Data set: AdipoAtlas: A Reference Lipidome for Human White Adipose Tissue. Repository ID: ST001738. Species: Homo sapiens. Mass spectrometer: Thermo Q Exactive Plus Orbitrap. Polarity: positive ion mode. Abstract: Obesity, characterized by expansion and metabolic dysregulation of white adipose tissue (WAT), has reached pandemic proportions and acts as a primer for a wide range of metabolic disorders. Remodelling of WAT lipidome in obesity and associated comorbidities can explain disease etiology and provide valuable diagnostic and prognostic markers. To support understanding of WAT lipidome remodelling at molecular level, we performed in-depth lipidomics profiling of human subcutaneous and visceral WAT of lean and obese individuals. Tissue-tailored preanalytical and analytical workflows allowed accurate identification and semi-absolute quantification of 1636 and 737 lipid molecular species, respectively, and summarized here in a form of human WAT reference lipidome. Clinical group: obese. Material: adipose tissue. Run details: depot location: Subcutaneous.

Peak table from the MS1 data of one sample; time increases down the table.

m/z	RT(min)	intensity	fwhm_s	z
1160.343	6.59	4.8e5	5	2
782.061	6.60	1.6e6	6	-
783.069	6.60	1.3e6	6	-
400.272	6.60	1.1e6	5	-
778.552	6.60	1.0e6	5	2
862.554	6.60	9.2e5	7	1
489.315	6.60	7.8e5	7	2
770.062	6.60	7.2e5	3	-
865.574	6.60	4.9e5	6	-
748.575	6.60	4.8e5	5	-
568.376	6.60	4.7e5	3	-
856.538	6.60	3.9e5	11	-
1164.873	6.60	2.9e5	4	-
788.541	6.60	2.7e5	6	-
780.085	6.60	2.3e5	6	-
770.569	6.61	2.0e6	8	2
741.562	6.61	1.8e6	12	-
778.535	6.61	1.4e6	10	1
772.078	6.61	1.4e6	6	-
763.493	6.61	1.1e6	13	-
190.144	6.61	1.1e6	4	-
759.537	6.61	9.7e5	5	-
189.640	6.61	8.5e5	7	-
759.609	6.61	8.4e5	7	-
858.552	6.61	5.5e5	6	1
776.073	6.61	5.4e5	7	-
778.074	6.61	5.0e5	5	2
190.395	6.61	4.6e5	7	-
189.891	6.61	4.3e5	7	-
452.278	6.61	4.2e5	19	-
818.638	6.61	3.4e5	11	-
751.600	6.61	3.3e5	6	-
1158.337	6.61	2.6e5	7	-
591.347	6.61	2.3e5	33	-
768.090	6.62	1.0e6	5	-
779.079	6.62	8.9e5	5	2
777.543	6.62	5.3e5	6	2
792.569	6.62	5.1e5	9	-
1149.850	6.62	4.1e5	2	2
553.701	6.62	3.5e5	13	-
396.786	6.62	3.3e5	11	-
1148.843	6.62	2.5e5	6	-
399.770	6.63	1.4e6	10	1
767.082	6.63	5.6e5	4	-
568.711	6.63	4.1e5	8	-
776.643	6.63	3.9e5	4	-
1147.372	6.63	3.5e5	4	-
188.401	6.63	3.3e5	7	-
801.655	6.63	2.7e5	8	-
398.762	6.63	1.5e6	8	-
763.994	6.63	5.4e5	18	2
214.084	6.63	4.3e5	9	-
1136.842	6.63	3.1e5	6	-
857.541	6.63	2.8e5	10	-
789.043	6.63	2.5e5	6	2
184.073	6.64	2.6e6	10	1
704.558	6.64	1.1e6	8	1
396.284	6.64	5.8e5	7	-
767.542	6.64	4.4e5	5	2
802.668	6.64	4.3e5	5	-
487.791	6.64	3.3e5	25	-
391.781	6.64	2.6e5	5	-
777.078	6.64	2.6e5	4	-
204.994	6.64	2.5e5	11	-
819.552	6.64	2.4e5	5	-
774.638	6.65	2.2e6	7	1
544.358	6.65	8.2e5	24	-
750.592	6.65	7.7e5	6	-
712.525	6.65	7.5e5	6	1
1149.347	6.65	4.6e5	5	-
775.065	6.65	4.6e5	6	-
766.045	6.65	3.8e5	8	-
739.598	6.65	3.5e5	6	-
765.611	6.65	3.2e5	4	-
749.615	6.65	3.2e5	3	-
766.536	6.65	3.2e5	5	-
183.136	6.65	2.8e5	6	-
533.323	6.65	2.6e5	6	-
769.053	6.66	6.2e5	7	-
545.026	6.66	4.7e5	9	-
754.074	6.66	3.2e5	4	2
1148.340	6.66	3.1e5	5	-
844.050	6.66	2.6e5	7	-
821.534	6.67	2.8e5	4	-
391.772	6.67	2.4e5	7	-
763.066	6.67	2.3e5	6	-
531.325	6.68	9.4e5	8	2
385.754	6.68	7.2e5	9	2
692.550	6.68	4.3e5	5	-
392.780	6.68	3.1e5	6	-
798.564	6.68	2.5e5	13	-
768.552	6.69	1.4e6	9	1
808.020	6.69	9.6e5	15	-
770.510	6.69	8.9e5	7	1
758.062	6.69	8.3e5	4	1
298.347	6.69	2.3e5	58	-
718.540	6.70	1.8e6	5	1
766.550	6.70	6.2e5	3	2
832.537	6.70	5.9e5	6	1
215.089	6.70	5.3e5	12	-
757.054	6.70	5.1e5	7	-
183.640	6.70	4.7e5	5	-
765.543	6.70	4.6e5	7	-
387.264	6.70	4.0e5	7	-
745.054	6.70	3.6e5	5	-
752.029	6.70	2.7e5	5	2
822.601	6.70	2.7e5	6	-
478.330	6.70	2.4e5	6	-
772.526	6.70	1.4e6	6	1
165.051	6.70	1.2e6	3	-
743.541	6.70	5.2e5	6	-
755.585	6.70	3.6e5	4	-
766.073	6.70	2.9e5	6	-
800.580	6.70	2.4e5	7	-
756.045	6.71	4.2e5	8	-
740.521	6.71	2.5e5	5	-
395.767	6.71	2.4e5	5	-
748.623	6.72	1.5e6	7	1
386.762	6.72	7.6e5	7	-
544.692	6.72	7.0e5	24	-
838.555	6.72	6.4e5	8	1
746.062	6.72	5.1e5	4	-
726.505	6.72	4.8e5	7	-
158.013	6.73	2.2e6	4	-
742.536	6.73	1.3e6	7	-
199.039	6.73	1.2e6	4	-
807.519	6.73	9.7e5	19	1
430.229	6.73	7.9e5	6	1
799.522	6.73	3.8e5	20	-
706.506	6.73	2.3e5	5	-
372.746	6.74	3.2e5	6	-
351.097	6.75	2.5e5	5	-
744.495	6.76	5.1e5	7	1
235.118	6.76	4.1e5	7	-
743.038	6.76	3.0e5	4	-
810.523	6.76	2.9e5	5	1
407.275	6.76	2.5e5	6	-
175.985	6.76	1.9e6	72	-
291.084	6.76	1.3e6	6	1
291.075	6.76	1.2e6	6	1
496.806	6.76	1.1e6	17	-
692.523	6.76	1.0e6	5	1
379.772	6.76	4.3e5	4	-
379.095	6.76	3.5e5	6	-
207.123	6.76	3.2e5	5	-
373.078	6.76	2.7e5	5	-
237.075	6.76	2.4e5	9	-
298.186	6.77	1.6e6	7	-
487.299	6.77	4.4e5	7	2
354.716	6.77	3.9e5	5	-
772.549	6.77	2.5e5	8	1
186.996	6.78	1.9e6	3	-
313.066	6.78	6.6e5	7	1
324.700	6.78	2.5e5	9	-
214.096	6.80	3.2e5	8	-
396.726	6.80	2.4e5	15	-
284.973	6.80	2.4e5	13	-
692.559	6.81	2.7e6	6	1
678.507	6.81	1.6e6	5	1
180.979	6.82	2.5e6	8	1
498.782	6.82	3.4e5	13	-
700.489	6.82	2.8e5	6	1
239.978	6.82	2.4e5	48	-
560.036	6.82	2.4e5	10	-
214.095	6.83	4.4e5	30	-
362.958	6.83	3.4e5	22	-
214.085	6.83	5.2e5	3	-
214.085	6.83	4.7e5	13	-
198.951	6.83	4.6e5	40	-
800.023	6.83	2.6e5	15	-
268.999	6.84	1.2e6	19	-
774.565	6.84	6.6e5	7	1
519.321	6.84	6.3e5	42	-
344.985	6.84	6.2e5	27	-
714.541	6.84	5.5e5	5	1
776.581	6.84	4.9e5	6	1
156.042	6.84	3.5e5	7	-
843.548	6.84	3.2e5	11	1
282.950	6.84	3.2e5	31	-
812.619	6.84	2.7e5	9	-
694.566	6.84	2.7e5	6	-
199.039	6.85	2.5e6	46	1
496.304	6.85	2.0e6	34	1
211.013	6.85	1.2e6	33	-
183.062	6.85	9.9e5	48	1
177.981	6.88	7.5e5	62	-
200.005	6.89	7.2e5	59	-
165.051	6.89	2.4e6	70	-
520.796	6.89	5.4e5	12	2
569.046	6.89	2.3e5	10	-
180.979	6.90	2.8e6	44	-
222.005	6.90	1.3e6	43	1
202.994	6.90	6.6e5	80	-
247.004	6.90	3.1e5	31	-
262.982	6.91	1.5e6	40	-
785.506	6.91	9.6e5	17	2
280.955	6.91	7.8e5	38	-
529.682	6.92	4.4e5	16	3
202.000	6.92	3.1e5	56	-
245.079	6.92	2.4e5	33	-
